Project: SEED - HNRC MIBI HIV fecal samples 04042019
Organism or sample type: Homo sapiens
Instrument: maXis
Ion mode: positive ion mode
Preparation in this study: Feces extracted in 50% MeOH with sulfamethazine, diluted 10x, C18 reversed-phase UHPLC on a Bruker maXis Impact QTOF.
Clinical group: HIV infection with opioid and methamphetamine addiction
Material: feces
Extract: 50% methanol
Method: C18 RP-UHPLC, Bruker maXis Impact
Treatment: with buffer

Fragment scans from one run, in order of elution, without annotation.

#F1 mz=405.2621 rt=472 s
strong (>30%): 405.2621
medium (5-30%): 345.2371 346.2369
weak (<5%): 319.1951 337.2082

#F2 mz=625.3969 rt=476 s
strong (>30%): 622.0295
medium (5-30%): 395.2567 540.0077 623.0311
weak (<5%): 393.9731 396.2607 455.9861 475.9968 477.9899 541.0110 558.0168 625.3903

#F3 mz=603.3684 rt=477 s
strong (>30%): 309.2589 337.2541 355.2646
medium (5-30%): 125.0952 128.9524 135.1162 145.1025 147.1176 185.0965 199.1488 201.1652 215.1771 227.1447 245.1537 259.1696 310.2641 319.2468 325.2132 338.2518 356.2682 357.2665 373.2756

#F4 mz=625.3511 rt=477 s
strong (>30%): 622.0292
medium (5-30%): 395.2575 477.9906 540.0076 623.0328
weak (<5%): 393.9716 455.9872 475.9948 541.0088 558.0171

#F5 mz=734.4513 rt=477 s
strong (>30%): 734.4510
medium (5-30%): 133.0857
weak (<5%): 287.1451 690.9163

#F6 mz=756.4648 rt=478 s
strong (>30%): 756.4600
medium (5-30%): 712.4406 712.9369 713.4377

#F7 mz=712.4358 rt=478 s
strong (>30%): 712.4368
weak (<5%): 89.0596 133.0862 306.2805

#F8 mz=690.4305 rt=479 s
strong (>30%): 690.4244
weak (<5%): 89.0617 552.5328

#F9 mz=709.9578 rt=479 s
strong (>30%): 133.0856 288.5254 325.2142

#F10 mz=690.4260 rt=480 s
strong (>30%): 690.4235
weak (<5%): 133.0885 550.5245 552.5363 553.5441

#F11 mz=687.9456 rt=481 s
strong (>30%): 165.0895 455.3104 456.3101 550.5333 646.3952 685.4072 686.4101
medium (5-30%): 646.9170

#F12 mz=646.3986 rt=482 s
strong (>30%): 646.3972
weak (<5%): 89.0606 133.0841 177.1130 239.1066 316.1639 397.3086 643.3886 644.0005
